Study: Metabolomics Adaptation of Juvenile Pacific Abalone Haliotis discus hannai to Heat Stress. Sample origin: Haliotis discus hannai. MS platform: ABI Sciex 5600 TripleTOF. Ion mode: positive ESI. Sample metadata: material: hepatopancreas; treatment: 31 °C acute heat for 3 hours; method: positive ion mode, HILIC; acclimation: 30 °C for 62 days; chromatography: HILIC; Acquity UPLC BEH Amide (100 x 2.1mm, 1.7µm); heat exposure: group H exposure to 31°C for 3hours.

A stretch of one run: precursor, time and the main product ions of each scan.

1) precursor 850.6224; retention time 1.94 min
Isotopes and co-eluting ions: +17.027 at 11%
{"peakList": [[184.076,21],[806.557,100]]}

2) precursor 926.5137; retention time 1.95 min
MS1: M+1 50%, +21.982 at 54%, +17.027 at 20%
{"peakList": [[91.056,3],[184.078,8],[577.514,3],[581.357,3],[589.183,4],[590.415,3],[594.807,3],[595.304,3],[619.466,3],[705.265,8],[743.441,8],[780.534,26],[783.572,4],[801.508,3],[802.137,3],[802.523,100],[803.144,3],[803.499,4],[803.758,3],[803.877,3],[804.535,3],[804.714,3],[805.515,4],[809.537,4],[830.566,4],[850.582,23],[908.304,4],[908.478,4]]}

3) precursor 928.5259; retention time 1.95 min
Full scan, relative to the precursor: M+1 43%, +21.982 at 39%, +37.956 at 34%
{"peakList": [[184.068,5],[268.007,5],[283.261,5],[399.234,5],[437.351,5],[454.209,5],[478.333,5],[515.194,5],[520.127,5],[580.223,5],[589.197,5],[614.273,5],[616.281,5],[775.489,5],[780.550,16],[781.528,5],[782.557,21],[783.548,5],[789.515,5],[802.523,38],[804.535,100],[805.507,5],[811.557,5],[830.534,5],[850.545,5],[910.461,5],[926.453,5],[926.641,5]]}

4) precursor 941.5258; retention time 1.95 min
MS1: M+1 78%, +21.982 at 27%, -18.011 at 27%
{"peakList": [[97.109,6],[213.111,6],[237.150,6],[337.171,6],[351.207,6],[363.240,6],[413.271,6],[431.809,6],[498.377,6],[559.143,6],[597.229,6],[604.242,6],[610.250,6],[611.201,6],[611.716,6],[641.223,6],[780.542,20],[782.541,14],[788.508,7],[801.512,6],[802.523,100],[803.503,6],[804.531,27],[805.081,6],[806.249,6],[806.541,6],[817.553,14],[928.430,7]]}

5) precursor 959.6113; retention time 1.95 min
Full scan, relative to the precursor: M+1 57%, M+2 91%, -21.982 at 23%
{"peakList": [[184.078,8],[199.051,4],[285.147,4],[351.072,4],[356.255,4],[436.097,4],[600.634,4],[630.441,4],[647.498,4],[661.273,4],[663.631,4],[671.182,4],[771.503,4],[777.483,4],[780.530,4],[781.543,4],[782.565,4],[794.573,4],[795.571,4],[802.543,8],[804.515,4],[805.527,8],[806.557,100],[808.577,4],[817.521,4],[820.501,8],[941.453,8],[941.583,4]]}

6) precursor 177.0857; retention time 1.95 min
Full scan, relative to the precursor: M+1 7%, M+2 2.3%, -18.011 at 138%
{"peakList": [[42.036,5],[60.047,100],[70.031,13],[102.057,23],[120.068,10],[130.053,4]]}

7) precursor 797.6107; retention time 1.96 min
{"peakList": [[184.076,21],[780.538,100]]}

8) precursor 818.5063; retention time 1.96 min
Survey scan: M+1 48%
{"peakList": [[86.095,5],[184.074,39],[185.074,3],[196.072,5],[534.243,3],[550.241,3],[566.257,3],[635.418,5],[649.477,3],[667.514,2],[677.531,5],[695.395,2],[715.430,2],[720.543,2],[730.604,2],[743.472,2],[745.243,2],[745.454,2],[759.427,27],[779.235,3],[795.080,3],[797.586,49],[798.055,3],[800.506,3],[802.535,3],[806.549,3],[815.971,3],[818.505,100]]}

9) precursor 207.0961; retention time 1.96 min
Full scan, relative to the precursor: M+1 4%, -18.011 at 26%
{"peakList": [[42.037,4],[60.049,100],[70.031,5],[102.057,15],[120.070,18],[130.053,6]]}

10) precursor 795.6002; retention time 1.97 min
{"peakList": [[184.074,100],[185.076,9],[651.513,4],[792.559,14]]}

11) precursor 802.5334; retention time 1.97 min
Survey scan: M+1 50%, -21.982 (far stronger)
{"peakList": [[86.097,1],[184.076,31],[619.467,2],[743.446,5],[800.503,3],[802.524,100]]}

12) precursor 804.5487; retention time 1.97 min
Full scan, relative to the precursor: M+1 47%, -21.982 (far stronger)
{"peakList": [[184.076,42],[185.076,2],[743.450,1],[745.455,4],[802.516,22],[804.540,100]]}

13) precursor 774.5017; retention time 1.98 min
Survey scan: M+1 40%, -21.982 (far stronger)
{"peakList": [[86.100,4],[184.074,100],[591.423,5],[597.481,12],[633.522,5],[715.430,10],[738.535,51],[774.493,94]]}

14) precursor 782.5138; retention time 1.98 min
{"peakList": [[184.074,100],[185.078,4]]}

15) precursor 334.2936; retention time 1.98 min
{"peakList": [[45.039,9],[57.081,9],[58.069,21],[59.042,9],[67.058,9],[71.090,10],[74.057,10],[88.081,21],[108.086,10],[111.046,10],[118.090,21],[120.048,10],[128.074,21],[130.056,10],[132.113,10],[137.052,10],[162.110,21],[163.103,9],[166.108,10],[168.059,10],[201.130,9],[207.097,9],[211.092,9],[212.239,9],[242.246,74],[286.289,10],[316.297,10],[334.298,100]]}

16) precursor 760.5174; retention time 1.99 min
{"peakList": [[184.076,100],[619.449,8],[758.542,18]]}

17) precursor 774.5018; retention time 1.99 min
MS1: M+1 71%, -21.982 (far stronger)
{"peakList": [[86.097,3],[184.076,60],[591.430,4],[627.509,3],[633.508,3],[715.423,15],[768.540,48],[774.497,100]]}

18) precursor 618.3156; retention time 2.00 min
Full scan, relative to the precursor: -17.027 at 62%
{"peakList": [[174.060,7],[200.125,7],[236.154,45],[254.158,7],[259.196,7],[277.103,7],[289.090,22],[300.195,7],[330.235,7],[332.133,22],[360.119,100],[426.218,6],[431.111,6],[436.253,6],[437.334,6],[445.195,6],[446.316,6],[453.179,6],[453.287,6],[454.350,22],[455.348,7],[456.437,6],[472.368,56],[473.196,7],[514.193,7],[542.224,14],[590.153,7],[600.252,7]]}

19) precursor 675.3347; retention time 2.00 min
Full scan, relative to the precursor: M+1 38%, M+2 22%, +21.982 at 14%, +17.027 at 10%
{"peakList": [[174.054,3],[185.139,3],[187.068,7],[203.140,10],[227.175,7],[289.085,17],[300.151,3],[332.125,10],[360.117,89],[445.221,7],[471.721,3],[473.199,100],[586.295,17],[618.180,3],[657.214,3],[657.466,3]]}

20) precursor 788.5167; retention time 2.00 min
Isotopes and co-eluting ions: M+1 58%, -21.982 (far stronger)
{"peakList": [[184.076,67],[185.080,4],[605.442,4],[647.498,31],[717.427,7],[729.424,13],[776.496,100],[788.505,68]]}

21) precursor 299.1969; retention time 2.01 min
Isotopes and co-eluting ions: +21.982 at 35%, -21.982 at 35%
{"peakList": [[61.016,100],[71.049,33],[75.031,67],[79.060,33],[81.052,33],[85.068,67],[93.059,33],[95.067,33],[97.037,33],[110.073,67],[115.029,33],[127.028,33],[128.042,33],[129.063,33],[133.104,33],[136.067,33],[137.049,33],[143.092,33],[145.038,33],[155.059,33],[157.104,33],[163.046,33],[170.159,67],[180.094,33],[183.118,33],[264.126,67],[267.033,67],[283.056,67]]}

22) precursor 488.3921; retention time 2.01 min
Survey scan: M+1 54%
{"peakList": [[86.104,2],[110.075,2],[133.074,2],[143.085,2],[144.101,5],[157.041,2],[169.134,3],[197.123,2],[227.154,2],[230.112,2],[236.147,14],[257.144,2],[274.101,1],[275.039,1],[282.007,1],[284.035,1],[285.190,1],[286.133,1],[288.114,1],[290.157,1],[295.147,1],[296.806,1],[300.197,1],[327.285,2],[371.252,2],[428.167,2],[470.376,28],[488.390,100]]}

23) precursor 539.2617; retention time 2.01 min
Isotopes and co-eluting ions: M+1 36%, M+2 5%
{"peakList": [[282.049,1],[283.056,1],[488.393,1],[511.257,1],[539.264,100]]}

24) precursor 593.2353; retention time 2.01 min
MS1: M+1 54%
{"peakList": [[539.257,80],[593.229,100]]}

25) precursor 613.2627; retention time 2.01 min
{"peakList": [[73.053,5],[221.087,5],[222.081,5],[223.083,10],[224.064,5],[269.136,5],[281.061,10],[282.049,10],[283.046,10],[284.042,5],[355.070,10],[356.072,10],[357.064,20],[358.074,15],[403.977,5],[416.038,5],[418.053,5],[492.052,5],[517.222,5],[533.214,10],[549.200,5],[567.238,5],[569.308,5],[580.098,5],[581.202,5],[593.229,100],[594.130,5],[595.250,10]]}

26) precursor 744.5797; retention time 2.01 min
{"peakList": [[184.074,100],[585.523,4],[603.535,6],[726.486,37]]}

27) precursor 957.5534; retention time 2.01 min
{"peakList": [[184.082,11],[185.082,6],[186.083,6],[207.040,5],[257.180,5],[279.180,5],[286.149,5],[335.254,6],[337.269,6],[621.476,53],[703.408,6],[717.431,6],[719.458,11],[752.504,6],[753.441,6],[754.533,17],[761.560,6],[762.266,11],[762.576,100],[775.518,11],[776.500,35],[782.538,6],[784.588,11],[802.504,6],[818.510,11],[833.498,6],[939.567,6],[957.562,11]]}

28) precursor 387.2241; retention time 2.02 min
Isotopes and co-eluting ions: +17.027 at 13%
{"peakList": [[70.068,100],[72.088,80],[74.065,20],[86.100,20],[107.102,20],[157.107,80],[169.138,80],[171.119,80],[183.149,20],[185.094,40],[189.132,40],[197.131,80],[198.150,40],[199.119,40],[208.140,20],[227.177,17],[229.164,17],[230.012,17],[230.163,17],[231.136,17],[232.049,17],[286.180,20],[298.182,20],[307.209,20],[324.229,40],[325.165,20],[370.219,20],[387.227,60]]}

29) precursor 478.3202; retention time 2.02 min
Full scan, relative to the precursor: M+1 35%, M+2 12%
{"peakList": [[236.154,7],[412.375,2],[434.263,2],[456.356,11],[474.371,35],[478.315,100]]}

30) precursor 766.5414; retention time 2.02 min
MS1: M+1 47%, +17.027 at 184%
{"peakList": [[184.074,100],[623.492,6],[625.511,22],[766.539,96]]}

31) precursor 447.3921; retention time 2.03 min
{"peakList": [[43.059,5],[57.073,9],[71.089,28],[85.104,32],[99.123,5],[119.091,5],[149.024,29],[157.044,9],[158.081,5],[159.033,5],[191.056,5],[207.036,5],[209.071,5],[230.080,5],[237.154,5],[245.148,4],[249.077,4],[255.119,4],[258.109,5],[259.151,4],[276.339,4],[277.192,4],[288.237,4],[290.199,4],[293.212,4],[297.164,5],[411.211,5],[447.388,100]]}

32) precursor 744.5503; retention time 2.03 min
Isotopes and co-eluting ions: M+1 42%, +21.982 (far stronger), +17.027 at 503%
{"peakList": [[184.074,100],[185.080,5],[186.081,3],[600.500,21],[741.534,30],[744.549,58]]}

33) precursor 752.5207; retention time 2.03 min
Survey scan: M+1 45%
{"peakList": [[184.074,100],[752.511,82]]}

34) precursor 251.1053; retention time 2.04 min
{"peakList": [[59.052,4],[67.023,4],[74.066,4],[119.037,3],[137.050,100]]}

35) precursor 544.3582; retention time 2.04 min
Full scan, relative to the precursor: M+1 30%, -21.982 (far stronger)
{"peakList": [[70.071,5],[95.089,4],[100.078,4],[102.054,4],[125.093,4],[128.073,4],[134.094,4],[135.099,4],[182.083,4],[198.140,10],[210.155,10],[244.205,10],[297.249,10],[313.215,5],[336.217,5],[343.202,5],[354.231,10],[423.229,5],[424.316,10],[441.130,5],[441.289,30],[442.140,5],[455.830,5],[457.293,93],[508.258,5],[526.212,10],[526.325,5],[544.353,100]]}

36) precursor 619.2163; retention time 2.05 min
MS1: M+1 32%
{"peakList": [[236.149,21],[504.358,21],[522.376,100]]}

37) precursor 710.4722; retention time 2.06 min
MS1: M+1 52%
{"peakList": [[44.052,3],[184.074,14],[226.007,5],[236.153,5],[285.246,11],[313.272,3],[328.258,5],[478.336,3],[496.352,14],[507.260,5],[529.249,3],[569.451,100]]}

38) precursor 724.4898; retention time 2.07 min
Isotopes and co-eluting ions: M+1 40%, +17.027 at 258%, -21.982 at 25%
{"peakList": [[184.072,100],[299.258,5],[361.274,4],[364.264,5],[583.459,45],[718.518,32],[724.482,56]]}

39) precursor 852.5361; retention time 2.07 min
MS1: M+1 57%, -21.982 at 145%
{"peakList": [[184.074,49],[758.555,100]]}

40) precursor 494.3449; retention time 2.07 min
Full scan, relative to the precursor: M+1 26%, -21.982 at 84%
{"peakList": [[236.149,8],[313.272,100],[476.334,5],[494.342,22]]}

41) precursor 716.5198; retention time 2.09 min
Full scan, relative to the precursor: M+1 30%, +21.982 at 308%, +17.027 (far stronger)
{"peakList": [[184.072,100],[186.071,4],[573.472,7],[575.503,7],[714.531,12],[716.512,37]]}

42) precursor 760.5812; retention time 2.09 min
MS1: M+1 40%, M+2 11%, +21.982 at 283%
{"peakList": [[184.076,99],[760.574,100]]}

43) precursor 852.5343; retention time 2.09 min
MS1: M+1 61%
{"peakList": [[86.098,4],[184.076,97],[185.076,8],[579.525,4],[776.515,4],[793.472,4],[794.573,100],[820.484,4],[834.584,10]]}

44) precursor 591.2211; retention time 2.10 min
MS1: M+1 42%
{"peakList": [[176.994,1],[195.005,20],[269.041,1],[313.272,18],[507.267,5],[515.210,1],[531.194,1],[547.235,2],[591.214,100]]}

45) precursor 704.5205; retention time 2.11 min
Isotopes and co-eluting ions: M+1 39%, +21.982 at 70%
{"peakList": [[184.074,100],[704.511,58]]}

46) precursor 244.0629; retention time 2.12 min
{"peakList": [[55.060,8],[57.074,11],[69.074,11],[77.043,8],[79.065,8],[81.074,19],[83.088,19],[91.056,37],[93.073,19],[95.089,11],[97.111,11],[100.079,19],[107.091,15],[110.097,8],[111.084,8],[112.055,8],[114.093,8],[117.061,41],[118.069,11],[121.105,11],[125.074,8],[130.072,11],[135.122,11],[143.077,8],[144.084,100],[145.091,11],[156.182,8],[180.186,11]]}

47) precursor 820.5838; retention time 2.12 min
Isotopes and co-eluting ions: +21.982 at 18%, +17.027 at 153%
{"peakList": [[184.074,100],[651.505,3],[679.548,5],[761.442,5],[792.566,19],[802.531,5],[820.581,68]]}

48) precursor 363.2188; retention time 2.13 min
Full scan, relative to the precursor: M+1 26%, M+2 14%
{"peakList": [[43.057,9],[55.022,13],[57.073,39],[60.045,4],[69.073,4],[71.089,50],[73.031,100],[77.007,9],[85.104,18],[89.060,9],[93.075,4],[97.080,4],[99.126,4],[105.001,82],[111.040,4],[113.131,9],[120.067,4],[123.080,9],[128.042,4],[129.109,4],[134.085,9],[137.088,4],[145.086,4],[152.072,4],[153.058,9],[177.020,18],[218.082,9],[276.128,9]]}

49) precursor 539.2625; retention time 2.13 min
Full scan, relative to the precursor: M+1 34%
{"peakList": [[236.149,1],[281.049,1],[282.051,1],[283.046,1],[284.051,1],[418.029,1],[476.340,1],[494.342,2],[506.099,1],[509.265,1],[539.263,100]]}

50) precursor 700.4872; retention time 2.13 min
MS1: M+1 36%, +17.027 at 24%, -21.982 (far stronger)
{"peakList": [[184.074,100],[444.311,4],[517.403,5],[641.415,7],[676.485,20],[700.481,63]]}

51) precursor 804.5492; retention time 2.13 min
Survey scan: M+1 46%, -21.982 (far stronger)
{"peakList": [[184.074,100],[621.479,3],[745.469,9],[800.509,7]]}
